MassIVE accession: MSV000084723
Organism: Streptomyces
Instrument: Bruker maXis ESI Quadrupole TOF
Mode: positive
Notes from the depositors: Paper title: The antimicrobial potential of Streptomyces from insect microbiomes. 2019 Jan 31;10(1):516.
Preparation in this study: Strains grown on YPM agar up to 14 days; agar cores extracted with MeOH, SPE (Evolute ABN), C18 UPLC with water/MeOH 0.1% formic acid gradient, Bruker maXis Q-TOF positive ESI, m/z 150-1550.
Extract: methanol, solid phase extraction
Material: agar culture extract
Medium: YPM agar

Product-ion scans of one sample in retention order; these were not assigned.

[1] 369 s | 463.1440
ProductMz | Height
154.070 | 53.3
158.029 | 48.3
172.041 | 59.4
189.066 | 27.7
227.083 | 27.3
258.124 | 100.0
275.085 | 54.6
284.139 | 40.1
286.064 | 25.9
324.157 | 29.0

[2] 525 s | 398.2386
ProductMz | Height
398.240 | 100.0
398.278 | 10.5

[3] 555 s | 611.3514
ProductMz | Height
261.108 | 4.3
299.161 | 100.0
300.165 | 21.7
317.171 | 53.9
318.175 | 15.0
339.155 | 3.9

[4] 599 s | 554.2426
ProductMz | Height
148.007 | 4.1
484.253 | 4.4
500.212 | 5.6
536.234 | 11.5
554.245 | 100.0

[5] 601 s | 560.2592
ProductMz | Height
556.251 | 2.2
560.261 | 100.0

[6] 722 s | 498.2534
ProductMz | Height
167.982 | 24.6
185.992 | 3.9
437.203 | 100.0
438.206 | 25.8
439.208 | 3.1
455.213 | 7.5
498.255 | 17.6

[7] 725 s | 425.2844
ProductMz | Height
183.076 | 4.4
425.286 | 100.0

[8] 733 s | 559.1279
ProductMz | Height
207.034 | 4.8
223.065 | 5.9
266.999 | 9.0
268.000 | 4.8
268.997 | 6.1
281.050 | 8.9
355.069 | 6.7
356.071 | 6.6
357.068 | 5.3
559.130 | 100.0

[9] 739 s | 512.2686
ProductMz | Height
167.981 | 24.1
174.954 | 4.0
185.992 | 4.1
451.218 | 100.0
452.222 | 30.0
469.229 | 8.3
512.270 | 23.4

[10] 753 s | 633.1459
ProductMz | Height
207.033 | 4.5
223.064 | 6.1
266.999 | 9.1
281.051 | 5.5
341.018 | 4.3
343.016 | 4.4
355.070 | 11.0
356.070 | 7.6
357.067 | 6.9
633.149 | 100.0

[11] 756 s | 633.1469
ProductMz | Height
207.034 | 4.7
223.064 | 6.2
266.999 | 6.9
268.998 | 3.4
281.051 | 7.5
341.017 | 4.6
355.069 | 10.8
356.071 | 6.4
357.067 | 6.1
633.149 | 100.0

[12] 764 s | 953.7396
ProductMz | Height
193.055 | 5.2
200.953 | 5.2
226.951 | 6.0
311.314 | 4.6
953.744 | 100.0

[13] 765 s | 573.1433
ProductMz | Height
237.079 | 15.6
239.076 | 8.9
266.999 | 8.9
281.051 | 20.5
282.052 | 12.2
283.049 | 12.0
301.211 | 17.5
356.070 | 7.6
357.066 | 8.3
573.145 | 100.0

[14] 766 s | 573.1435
ProductMz | Height
223.062 | 8.1
237.080 | 18.9
281.051 | 15.9
282.052 | 7.7
283.049 | 10.0
301.210 | 9.2
355.069 | 8.0
356.069 | 7.7
357.066 | 7.6
573.146 | 100.0

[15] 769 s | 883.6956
ProductMz | Height
200.953 | 6.8
226.952 | 4.9
301.211 | 4.9
411.188 | 6.0
881.705 | 26.3
883.699 | 100.0

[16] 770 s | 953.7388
ProductMz | Height
200.953 | 3.7
226.953 | 3.8
297.297 | 9.3
301.212 | 3.3
529.436 | 3.3
547.150 | 3.4
953.743 | 100.0

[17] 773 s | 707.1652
ProductMz | Height
207.033 | 3.3
223.064 | 4.7
266.999 | 6.7
281.051 | 6.6
341.017 | 7.1
342.018 | 4.2
355.069 | 11.7
356.070 | 8.2
357.068 | 6.1
707.168 | 100.0

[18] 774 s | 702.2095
ProductMz | Height
207.033 | 19.6
223.065 | 30.2
266.999 | 35.5
281.051 | 47.0
341.017 | 54.6
342.018 | 14.0
355.069 | 100.0
356.070 | 29.5
357.068 | 16.2
429.088 | 12.8

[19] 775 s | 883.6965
ProductMz | Height
200.955 | 7.8
226.954 | 3.7
336.929 | 4.4
881.705 | 22.8
883.699 | 100.0

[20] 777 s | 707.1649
ProductMz | Height
223.064 | 9.9
266.999 | 11.7
281.051 | 14.9
341.018 | 12.3
342.017 | 7.2
343.015 | 6.7
355.069 | 19.1
356.069 | 13.2
357.067 | 11.5
707.167 | 100.0

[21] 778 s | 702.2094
ProductMz | Height
207.033 | 28.0
223.065 | 39.0
267.000 | 35.2
281.051 | 41.0
282.052 | 12.7
341.018 | 67.2
342.017 | 25.1
355.069 | 100.0
356.071 | 29.5
357.068 | 23.7

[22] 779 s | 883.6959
ProductMz | Height
200.955 | 7.1
226.954 | 6.3
881.705 | 29.0
883.701 | 100.0

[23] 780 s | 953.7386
ProductMz | Height
158.965 | 2.4
193.018 | 3.4
193.055 | 3.8
200.953 | 4.2
226.953 | 4.5
263.094 | 2.4
297.297 | 4.3
298.298 | 3.2
529.430 | 2.3
953.745 | 100.0

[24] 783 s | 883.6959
ProductMz | Height
158.965 | 7.0
200.953 | 7.0
226.951 | 5.0
413.266 | 10.7
414.269 | 5.4
881.621 | 3.3
881.704 | 27.8
883.700 | 100.0

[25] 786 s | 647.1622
ProductMz | Height
237.080 | 13.9
238.080 | 6.0
266.999 | 11.7
268.997 | 5.6
281.051 | 8.7
341.017 | 5.5
355.069 | 16.4
356.070 | 11.2
357.066 | 11.8
647.164 | 100.0

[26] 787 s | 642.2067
ProductMz | Height
207.033 | 11.8
223.064 | 14.9
237.079 | 56.2
238.081 | 12.1
266.999 | 49.7
281.051 | 44.5
341.017 | 28.6
355.069 | 100.0
356.070 | 25.9
357.066 | 16.0

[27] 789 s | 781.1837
ProductMz | Height
223.064 | 5.9
266.999 | 7.5
281.051 | 11.3
282.051 | 4.2
341.017 | 11.5
342.018 | 4.9
355.069 | 21.8
356.070 | 10.7
357.067 | 6.1
781.186 | 100.0

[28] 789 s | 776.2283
ProductMz | Height
223.064 | 20.8
266.999 | 29.8
281.051 | 47.8
282.051 | 12.4
341.017 | 47.5
342.018 | 12.7
355.070 | 100.0
356.070 | 25.7
357.067 | 12.8
429.088 | 13.0

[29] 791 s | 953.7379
ProductMz | Height
179.003 | 2.8
180.002 | 1.3
200.953 | 1.7
226.952 | 2.7
277.143 | 1.3
297.298 | 2.1
311.313 | 1.3
445.335 | 1.6
529.426 | 2.3
953.744 | 100.0

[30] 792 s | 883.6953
ProductMz | Height
200.953 | 4.6
461.347 | 3.2
881.703 | 33.2
883.702 | 100.0

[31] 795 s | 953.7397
ProductMz | Height
158.967 | 2.5
179.002 | 1.7
200.953 | 2.4
226.952 | 3.1
297.297 | 4.4
298.296 | 1.8
311.313 | 1.6
381.390 | 1.9
529.427 | 1.6
953.744 | 100.0

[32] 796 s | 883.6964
ProductMz | Height
200.953 | 5.2
226.951 | 5.2
783.693 | 2.0
881.705 | 25.2
883.701 | 100.0

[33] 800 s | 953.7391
ProductMz | Height
158.964 | 1.4
200.953 | 1.5
226.952 | 2.5
297.297 | 3.0
298.299 | 2.2
445.334 | 2.1
519.315 | 1.6
529.432 | 1.6
950.823 | 1.8
953.743 | 100.0

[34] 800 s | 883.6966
ProductMz | Height
158.966 | 2.1
200.953 | 3.8
226.953 | 3.1
336.927 | 2.3
783.684 | 2.5
881.706 | 31.8
883.701 | 100.0

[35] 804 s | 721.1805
ProductMz | Height
237.080 | 17.9
266.999 | 9.3
281.051 | 7.8
341.018 | 12.1
342.018 | 8.9
343.016 | 6.1
355.069 | 16.9
356.070 | 10.2
357.067 | 8.9
721.183 | 100.0

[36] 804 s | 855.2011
ProductMz | Height
266.999 | 6.6
281.051 | 9.6
282.051 | 3.8
341.017 | 10.7
342.018 | 4.9
343.016 | 4.0
355.069 | 28.5
356.070 | 12.7
357.067 | 8.7
855.205 | 100.0

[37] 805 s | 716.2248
ProductMz | Height
207.033 | 18.5
237.080 | 77.3
266.999 | 39.3
281.051 | 46.7
341.017 | 78.4
342.018 | 18.5
355.069 | 100.0
356.070 | 29.6
357.068 | 17.4
429.088 | 20.4

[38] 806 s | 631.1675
ProductMz | Height
223.065 | 8.8
267.000 | 12.3
268.000 | 7.6
281.051 | 12.7
282.052 | 7.2
283.048 | 7.3
355.069 | 16.6
356.070 | 11.8
357.068 | 9.8
631.170 | 100.0

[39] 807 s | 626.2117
ProductMz | Height
207.033 | 30.1
216.942 | 13.0
223.064 | 35.5
266.999 | 56.8
281.051 | 51.0
282.052 | 14.6
341.017 | 42.8
355.070 | 100.0
356.070 | 29.7
357.068 | 22.9

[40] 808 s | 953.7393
ProductMz | Height
158.966 | 1.9
193.054 | 1.7
200.952 | 3.1
226.952 | 1.8
263.096 | 1.5
277.147 | 1.2
297.298 | 1.3
529.426 | 1.9
546.867 | 1.3
953.744 | 100.0

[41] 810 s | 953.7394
ProductMz | Height
193.017 | 1.8
200.951 | 2.1
226.951 | 3.1
267.037 | 1.4
297.297 | 2.4
311.312 | 1.4
315.310 | 1.7
529.431 | 2.4
530.435 | 2.1
953.744 | 100.0

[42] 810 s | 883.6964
ProductMz | Height
158.965 | 1.8
200.954 | 4.4
226.952 | 3.1
772.674 | 1.9
881.703 | 26.7
883.701 | 100.0

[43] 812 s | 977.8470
ProductMz | Height
200.955 | 4.4
310.929 | 1.7
937.863 | 2.4
938.862 | 4.0
939.863 | 3.0
940.864 | 2.1
973.712 | 2.1
977.852 | 100.0

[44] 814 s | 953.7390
ProductMz | Height
158.965 | 1.4
179.001 | 1.7
226.951 | 2.7
237.080 | 2.1
297.295 | 3.3
315.306 | 1.2
529.428 | 2.8
530.428 | 1.3
715.621 | 1.4
953.744 | 100.0

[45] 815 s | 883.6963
ProductMz | Height
158.966 | 2.4
200.953 | 4.2
226.953 | 1.9
336.927 | 2.3
478.878 | 2.1
783.688 | 2.4
881.704 | 24.7
883.701 | 100.0

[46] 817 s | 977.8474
ProductMz | Height
179.003 | 1.8
200.954 | 5.2
226.953 | 2.4
937.861 | 3.3
938.865 | 5.8
939.865 | 3.5
940.860 | 1.8
977.853 | 100.0

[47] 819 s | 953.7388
ProductMz | Height
179.003 | 1.3
193.016 | 1.4
200.952 | 1.4
226.951 | 3.1
237.079 | 3.6
297.297 | 3.2
315.307 | 1.3
431.278 | 1.3
529.427 | 1.8
953.744 | 100.0

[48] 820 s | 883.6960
ProductMz | Height
158.966 | 3.1
200.953 | 2.7
478.875 | 2.3
772.674 | 2.5
773.669 | 2.1
881.705 | 34.6
883.700 | 100.0

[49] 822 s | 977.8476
ProductMz | Height
158.967 | 3.2
200.954 | 2.5
226.952 | 3.3
938.863 | 5.0
939.859 | 3.1
973.232 | 7.1
974.233 | 6.9
975.230 | 3.6
976.231 | 3.2
977.853 | 100.0

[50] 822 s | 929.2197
ProductMz | Height
266.999 | 14.1
281.051 | 18.2
341.017 | 21.5
342.018 | 9.9
343.016 | 8.0
355.069 | 44.8
356.070 | 24.7
357.067 | 13.9
429.088 | 10.1
929.224 | 100.0

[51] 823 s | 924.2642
ProductMz | Height
223.064 | 12.4
266.999 | 18.8
281.051 | 30.2
341.017 | 43.2
342.019 | 13.1
355.069 | 100.0
356.070 | 32.3
357.068 | 17.8
371.101 | 16.1
429.088 | 24.9

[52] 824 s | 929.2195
ProductMz | Height
266.999 | 15.6
281.051 | 25.3
341.017 | 26.0
342.018 | 10.6
355.069 | 53.3
356.070 | 27.2
357.067 | 20.8
429.088 | 11.2
431.085 | 9.9
929.224 | 100.0

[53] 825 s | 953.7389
ProductMz | Height
200.954 | 1.5
226.952 | 3.3
277.148 | 1.5
297.296 | 2.0
311.310 | 1.8
315.307 | 1.3
445.333 | 1.4
529.430 | 1.6
530.430 | 1.5
953.742 | 100.0

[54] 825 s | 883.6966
ProductMz | Height
200.955 | 3.6
226.953 | 3.3
355.072 | 1.9
478.873 | 2.3
772.666 | 2.3
881.704 | 32.5
883.700 | 100.0

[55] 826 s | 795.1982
ProductMz | Height
237.080 | 23.4
266.999 | 10.6
281.051 | 23.1
282.052 | 8.8
341.017 | 18.7
342.019 | 8.3
355.069 | 29.6
356.070 | 15.2
357.067 | 11.3
795.202 | 100.0

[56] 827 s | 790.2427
ProductMz | Height
237.080 | 56.0
266.999 | 25.9
281.051 | 59.1
341.018 | 56.2
342.018 | 16.8
355.069 | 100.0
356.070 | 29.0
357.068 | 13.9
371.100 | 14.1
429.088 | 14.1

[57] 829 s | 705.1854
ProductMz | Height
223.064 | 8.0
267.000 | 15.5
281.051 | 19.4
282.052 | 8.2
341.017 | 13.4
343.016 | 7.6
355.069 | 28.0
356.070 | 15.1
357.068 | 14.9
705.189 | 100.0

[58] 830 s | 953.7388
ProductMz | Height
158.966 | 1.3
179.003 | 1.8
200.954 | 2.1
226.951 | 2.6
277.148 | 1.6
297.300 | 2.8
530.430 | 1.5
949.819 | 1.3
950.832 | 1.4
953.746 | 100.0

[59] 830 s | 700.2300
ProductMz | Height
207.033 | 10.9
223.064 | 20.3
267.000 | 44.9
267.999 | 12.7
281.051 | 53.5
282.052 | 11.6
341.017 | 49.5
355.069 | 100.0
356.070 | 31.3
357.067 | 16.9

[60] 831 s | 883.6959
ProductMz | Height
200.953 | 3.3
226.952 | 4.7
355.072 | 2.1
410.897 | 1.7
478.884 | 1.6
529.430 | 1.7
783.687 | 1.9
881.706 | 27.2
883.700 | 100.0
